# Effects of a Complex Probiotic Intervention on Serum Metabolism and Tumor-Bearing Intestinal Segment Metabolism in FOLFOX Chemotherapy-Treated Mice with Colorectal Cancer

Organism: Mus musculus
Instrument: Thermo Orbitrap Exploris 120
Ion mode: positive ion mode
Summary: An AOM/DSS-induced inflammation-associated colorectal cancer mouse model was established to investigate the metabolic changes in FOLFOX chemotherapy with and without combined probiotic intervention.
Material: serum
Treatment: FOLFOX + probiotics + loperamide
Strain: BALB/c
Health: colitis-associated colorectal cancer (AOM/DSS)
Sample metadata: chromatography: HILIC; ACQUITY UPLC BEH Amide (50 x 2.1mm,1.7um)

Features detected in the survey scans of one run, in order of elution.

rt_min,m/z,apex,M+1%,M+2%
1.40,158.118,5.9e5,-,-
1.40,204.086,1.4e5,-,-
1.40,288.005,1.2e5,-,-
1.40,145.076,1.1e5,-,-
1.41,926.079,1.7e5,-,-
1.41,364.552,1.5e5,-,-
1.41,494.324,1.0e5,-,-
1.41,146.060,9.0e4,-,-
1.43,450.358,2.4e5,-,-
1.43,144.982,1.2e5,-,-
1.43,1070.416,1.1e5,-,-
1.43,1071.081,9.9e4,-,-
1.44,776.578,1.7e6,-,-
1.44,226.082,1.5e6,11,-
1.44,183.051,2.5e5,-,-
1.44,1086.086,1.5e5,-,-
1.44,160.060,1.4e5,-,-
1.44,910.739,1.1e5,-,-
1.45,90.410,1.3e6,-,-
1.45,426.372,3.5e5,24,-
1.45,87.044,2.5e5,-,-
1.45,997.082,2.0e5,-,-
1.45,1116.083,1.4e5,-,-
1.45,1000.410,1.3e5,-,-
1.45,983.409,1.1e5,-,-
1.46,446.326,3.0e5,42,-
1.46,205.086,1.4e5,-,-
1.47,775.575,3.2e6,-,-
1.47,89.738,1.4e6,-,-
1.47,90.521,1.0e6,-,-
1.47,90.186,7.5e5,-,-
1.47,86.175,1.5e5,-,-
1.47,187.225,1.2e5,-,-
1.47,1112.088,1.1e5,-,-
1.48,831.637,1.0e6,54,-
1.48,827.603,3.5e5,-,-
1.48,89.290,2.7e5,-,-
1.48,430.380,2.3e5,-,-
1.48,999.078,1.8e5,-,-
1.49,89.849,7.4e5,-,-
1.49,414.358,6.2e5,-,-
1.49,89.402,1.3e5,-,-
1.49,1194.590,9.2e4,-,-
1.50,90.410,3.0e6,-,-
1.50,159.051,2.5e6,-,-
1.50,198.062,8.0e5,-,-
1.50,839.700,3.6e5,56,-
1.50,176.078,2.7e5,-,-
1.50,801.590,2.4e5,55,-
1.50,845.593,1.7e5,-,-
1.50,773.558,1.5e5,-,-
1.50,290.129,1.3e5,-,-
1.51,203.015,2.7e5,-,-
1.51,1087.419,1.7e5,-,-
1.51,181.033,1.5e5,-,-
1.51,89.961,1.2e5,-,-
1.51,127.098,8.9e4,-,-
1.53,713.036,3.3e5,-,-
1.53,423.330,3.2e5,-,-
1.53,415.361,2.2e5,-,-
1.53,819.638,1.7e5,67,-
1.53,842.718,1.2e5,-,-
1.53,808.564,1.2e5,-,-
1.53,808.541,9.2e4,-,-
1.53,130.159,8.5e4,-,-
1.54,89.738,1.6e6,-,-
1.54,779.605,1.3e6,46,-
1.54,116.045,1.1e6,-,-
1.54,78.399,1.0e6,-,-
1.54,89.514,9.1e5,-,-
1.54,89.849,8.1e5,-,-
1.54,89.625,4.3e5,-,-
1.54,730.734,1.8e5,-,-
1.54,160.055,1.5e5,-,-
1.54,910.073,1.3e5,-,-
1.54,843.576,1.2e5,-,-
1.55,829.619,6.2e5,49,-
1.55,313.139,2.0e5,-,-
1.55,285.057,7.7e4,-,-
1.56,833.652,1.9e6,53,-
1.56,166.072,1.6e6,-,-
1.56,90.297,1.2e6,-,-
1.56,422.326,9.8e5,-,-
1.56,412.342,2.3e5,-,-
1.56,791.605,2.2e5,55,-
1.56,717.030,1.6e5,-,-
1.56,926.080,1.2e5,-,-
1.56,610.056,1.2e5,-,-
1.56,780.559,7.7e4,-,-
1.57,835.666,2.4e6,47,20
1.57,827.702,8.9e5,45,-
1.57,825.684,3.7e5,60,-
1.57,814.788,3.4e5,-,-
1.57,821.652,2.6e5,-,-
1.57,807.536,2.1e5,-,-
1.57,997.745,1.7e5,-,-
1.57,828.606,1.6e5,-,-
1.57,979.416,1.5e5,-,-
1.57,203.423,1.0e5,-,-
1.57,286.044,1.0e5,-,-
1.58,90.521,2.6e6,-,-
1.58,793.622,4.3e5,56,-
1.58,720.609,2.3e5,-,-
1.58,803.687,1.9e5,-,-
1.58,471.557,1.6e5,-,-
1.58,98.096,9.6e4,-,-
1.58,90.744,8.2e4,-,-
1.59,102.128,3.2e6,7,-
1.59,90.186,2.5e6,-,-
1.59,271.092,7.4e5,-,-
1.59,90.633,6.4e5,-,-
1.59,133.072,4.6e5,-,-
1.59,705.510,2.3e5,-,-
1.59,908.079,1.5e5,-,-
1.59,821.736,1.4e5,-,-
1.60,88.853,4.1e5,-,-
1.60,1088.083,1.4e5,-,-
1.60,744.551,1.0e5,-,-
1.61,81.290,9.3e5,-,-
1.61,89.962,2.1e5,-,-
1.61,144.065,2.0e5,-,-
1.61,981.411,1.3e5,-,-
1.63,81.066,8.4e5,-,-
1.63,78.622,1.8e5,-,-
1.63,790.678,1.1e5,-,-
1.64,78.175,1.2e6,-,-
1.64,394.295,1.2e6,30,-
1.64,302.088,4.0e5,-,-
1.64,80.948,1.7e5,-,-
1.64,1069.751,1.3e5,-,-
1.64,365.550,1.3e5,-,-
1.65,81.401,1.0e6,-,-
1.65,130.065,6.2e5,-,-
1.65,128.071,3.4e5,-,-
1.65,205.086,1.0e5,-,-
1.67,126.022,4.9e5,-,-
1.67,166.086,3.6e5,-,-
1.67,84.081,3.5e5,-,-
1.68,801.681,2.8e6,42,-
1.68,396.311,2.8e6,32,-
1.68,781.620,2.8e6,54,-
1.68,190.050,2.3e6,-,-
1.68,771.638,2.1e6,55,-
1.68,797.653,2.0e6,60,-
1.68,79.008,1.3e6,-,-
1.68,79.452,1.2e6,-,-
1.68,731.999,1.2e6,-,-
1.68,87.295,1.2e6,-,-
1.68,708.596,9.9e5,-,-
1.68,194.081,8.6e5,-,-
1.68,118.032,8.1e5,-,-
1.68,87.407,5.9e5,-,-
1.68,664.055,5.3e5,-,-
1.68,606.450,3.9e5,-,-
1.68,440.337,2.6e5,-,-
1.69,81.177,2.5e6,-,-
1.69,677.561,2.4e6,40,-
1.69,767.543,2.2e6,-,-
1.69,773.652,2.1e6,45,-
1.69,751.575,2.0e6,48,-
1.69,84.181,1.1e6,-,-
1.69,736.567,9.9e5,-,-
1.69,851.636,9.7e5,-,-
1.69,80.842,8.6e5,-,-
1.69,536.405,8.1e5,-,-
1.69,902.571,6.9e5,-,-
1.69,358.295,6.6e5,-,-
1.69,849.622,6.6e5,-,-
1.69,84.405,6.2e5,-,-
1.69,835.604,5.6e5,-,-
1.69,87.071,5.5e5,-,-
1.69,82.847,4.9e5,-,-
1.69,83.957,4.9e5,-,-
1.69,84.292,4.9e5,-,-
1.69,594.448,4.3e5,-,-
1.69,112.050,4.0e5,-,-
1.70,78.063,2.7e6,-,-
1.70,81.513,1.3e6,-,-
1.70,803.663,1.1e6,-,-
1.70,298.114,9.8e5,-,-
1.70,726.056,8.3e5,-,-
1.70,777.494,8.1e5,-,-
1.70,392.279,7.9e5,-,-
1.70,79.844,6.4e5,-,-
1.70,1079.353,6.3e5,-,-
1.70,830.683,5.3e5,-,-
1.70,781.551,5.2e5,-,-
1.71,1065.850,2.5e6,79,-
1.71,807.570,1.2e6,67,-
1.71,1080.367,1.2e6,-,-
1.71,80.618,9.8e5,-,-
1.71,81.064,7.9e5,-,-
1.71,783.570,7.7e5,-,-
1.71,86.096,7.2e5,-,-
1.71,735.562,6.2e5,-,-
1.71,115.087,5.4e5,-,-
1.72,76.729,1.6e6,-,-
1.72,79.733,1.6e6,-,-
1.72,185.077,8.3e5,-,-
1.72,1084.823,8.2e5,-,-
1.72,82.393,7.6e5,-,-
1.72,578.420,7.2e5,-,-
1.72,739.576,6.8e5,-,-
1.72,79.844,6.2e5,-,-
1.72,126.066,5.7e5,-,-
1.72,610.185,5.6e5,-,-
1.74,761.629,7.9e5,-,-
1.74,724.057,7.4e5,-,-
1.74,176.146,5.6e5,-,-
1.74,179.346,3.7e5,-,-
1.75,1066.352,2.7e6,73,-
1.75,713.557,1.0e6,-,-
1.75,175.891,7.2e5,-,-
1.76,743.534,3.2e6,36,-
1.76,571.354,2.4e6,-,-
1.76,78.510,1.8e6,-,-
1.76,176.019,1.6e6,-,-
1.76,704.046,1.3e6,-,-
1.76,175.896,1.3e6,-,-
1.76,80.618,1.2e6,-,-
1.76,1073.833,1.2e6,172,-
1.76,699.540,1.1e6,-,-
1.76,155.174,8.7e5,-,-
1.76,801.540,8.2e5,-,-
1.76,1077.347,7.2e5,105,-
1.76,690.602,6.2e5,-,-
1.76,1064.846,6.1e5,147,-
1.76,391.777,6.1e5,-,-
1.77,508.376,2.4e6,29,-
1.77,77.950,1.9e6,-,-
1.77,724.549,1.8e6,-,-
1.77,687.542,1.7e6,-,-
1.77,714.563,1.6e6,-,-
1.77,721.542,1.2e6,-,-
1.77,811.604,6.5e5,-,-
1.77,80.729,6.2e5,-,-
1.77,176.142,4.2e5,-,-
1.78,76.730,2.6e6,-,-
1.78,739.512,2.3e6,53,-
1.78,371.264,1.7e6,45,-
1.78,572.372,1.6e6,-,-
1.78,727.516,1.6e6,32,-
1.78,76.841,5.8e5,-,-
1.78,122.071,5.3e5,-,-
1.78,636.497,4.5e5,-,-
1.79,711.542,2.1e6,35,-
1.79,1135.668,2.0e6,77,-
1.79,174.103,9.7e5,-,-
1.79,634.482,9.6e5,-,-
1.79,283.172,8.7e5,-,-
1.79,590.381,7.2e5,-,-
1.79,621.494,6.0e5,-,-
1.79,279.159,5.8e5,-,-
1.79,151.032,5.2e5,-,-
1.80,344.279,3.2e6,30,-
1.80,606.296,3.1e6,23,-
1.80,75.061,2.0e6,-,-
1.80,622.479,1.2e6,-,-
1.80,632.946,1.2e6,63,-
1.80,75.172,8.1e5,-,-
1.80,504.344,6.8e5,-,-
1.80,630.446,6.3e5,-,-
1.80,713.498,5.2e5,-,-
1.80,121.301,3.5e5,-,-
1.81,582.296,3.0e6,34,-
1.81,494.361,2.6e6,33,-
1.81,673.526,2.4e6,43,-
1.81,831.694,2.3e6,60,19
1.81,1131.825,1.4e6,50,-
1.81,661.528,1.3e6,-,-
1.81,827.661,1.1e6,-,-
1.81,697.523,9.6e5,-,-
1.81,83.060,6.1e5,-,-
1.81,1130.815,5.8e5,-,-
1.81,582.421,5.5e5,-,-
1.81,118.634,5.3e5,-,-
1.81,808.640,4.0e5,-,-
1.81,114.091,2.5e5,-,-
1.82,506.361,2.5e6,27,-
1.82,342.264,2.1e6,22,-
1.82,1003.711,1.3e6,58,-
1.82,116.415,1.0e6,-,-
1.82,532.338,8.9e5,-,-
1.82,1127.797,8.1e5,-,-
1.82,116.191,7.1e5,-,-
1.82,604.433,7.1e5,-,-
1.82,438.321,6.3e5,-,-
1.82,149.023,5.8e5,-,-
1.82,116.527,5.4e5,-,-
1.82,565.329,4.6e5,-,-
1.83,115.968,1.6e6,-,-
1.83,647.511,1.6e6,61,-
1.83,1103.796,1.4e6,44,-
1.83,116.079,8.4e5,-,-
1.83,592.434,7.6e5,-,-
1.83,541.330,4.6e5,-,-
1.83,987.676,4.3e5,-,-
1.83,130.587,3.8e5,-,-
1.83,130.061,3.7e5,-,-
1.85,829.678,2.7e6,56,-
1.85,502.327,1.5e6,-,-
1.85,752.463,1.4e6,-,-
1.85,1049.658,1.3e6,80,66
1.85,181.028,1.2e6,-,-
1.85,1101.779,1.0e6,-,-
1.85,108.055,8.9e5,-,-
1.85,113.412,7.7e5,-,-
1.85,122.081,4.5e5,-,-
1.85,250.079,4.5e5,-,-
1.85,274.274,3.7e5,-,-
1.86,1037.655,2.1e6,82,-
1.86,975.680,1.6e6,-,-
1.86,749.444,1.6e6,-,-
1.86,1028.674,1.1e6,-,-
1.86,1027.666,1.0e6,-,-
1.86,1099.764,9.6e5,63,-
1.86,113.077,8.2e5,-,-
1.86,548.311,6.5e5,-,-
1.87,1013.654,3.1e6,90,-
1.87,110.298,2.2e6,-,-
1.87,140.002,2.2e6,-,-
1.87,112.964,2.1e6,-,-
1.87,228.098,2.1e6,-,-
1.87,594.486,1.8e6,30,-
1.87,566.416,1.7e6,44,-
1.87,961.662,1.4e6,50,-
1.87,1046.631,1.3e6,-,-
1.87,184.077,1.2e6,-,-
1.87,745.587,1.2e6,-,-
1.87,1045.629,1.2e6,-,-
1.87,600.399,1.1e6,-,-
1.87,594.309,9.0e5,-,-
1.87,596.372,8.2e5,-,-
1.87,509.344,8.1e5,-,-
1.87,598.387,7.6e5,-,-
1.87,130.086,7.0e5,-,-
1.87,1039.161,6.8e5,-,-
1.87,515.314,6.5e5,-,-
1.87,199.999,4.9e5,-,-
1.87,618.308,4.8e5,-,-
1.88,118.186,2.7e6,-,-
1.88,464.312,2.6e6,27,-
1.88,497.294,2.2e6,-,-
1.88,997.625,1.9e6,78,-
1.88,1057.719,1.6e6,-,-
1.88,989.657,1.4e6,-,-
1.88,592.471,1.4e6,-,-
1.88,124.086,1.2e6,-,-
1.88,1085.655,1.1e6,-,-
1.88,165.051,8.7e5,-,-
1.88,158.012,8.3e5,-,-
1.88,120.853,7.8e5,-,-
1.88,1058.649,6.0e5,-,-
1.88,124.337,4.1e5,-,-
1.88,90.091,4.0e5,-,-
1.88,98.975,3.8e5,-,-
1.89,118.298,1.5e6,-,-
1.89,1119.731,1.5e6,-,-
1.89,1061.659,1.4e6,-,-
1.89,115.520,1.3e6,-,-
1.89,115.631,6.5e5,-,-
1.89,576.400,6.0e5,-,-
1.90,1075.762,3.3e6,-,-
1.90,751.462,2.9e6,-,-
1.90,480.308,2.6e6,-,-
1.90,274.183,2.4e6,-,-
1.90,1105.720,2.2e6,-,-
1.90,1081.718,1.9e6,-,-
1.90,1117.719,1.5e6,-,-
1.90,1025.655,8.0e5,-,-
1.91,121.301,3.0e6,-,-
1.91,118.634,2.8e6,-,-
1.91,717.553,2.8e6,60,-
1.91,721.581,2.6e6,-,-
1.91,1059.733,2.0e6,62,-
1.91,566.456,1.7e6,-,-
1.91,582.425,1.2e6,-,-
1.91,316.248,8.1e5,-,-
1.91,136.086,5.1e5,-,-
1.92,478.291,2.2e6,-,-
1.92,909.547,1.9e6,52,-
1.92,131.094,1.8e6,-,-
1.92,118.746,1.6e6,-,-
1.92,550.330,1.6e6,-,-
1.92,116.639,1.4e6,-,-
1.93,116.192,3.2e6,-,-
1.93,100.622,2.1e6,-,-
1.93,116.303,1.9e6,-,-
1.93,1055.700,7.4e5,-,-
1.94,538.425,3.0e6,-,-
1.94,503.329,1.1e6,-,-
1.96,113.412,2.9e6,-,-
1.96,104.107,2.7e6,-,-
1.96,124.084,1.3e6,-,-
1.96,127.516,8.6e5,-,-
1.97,113.077,2.7e6,-,-
1.97,1037.656,2.7e6,72,-
1.97,115.520,1.7e6,-,-
1.97,115.631,9.0e5,-,-
1.98,601.516,3.0e6,-,-
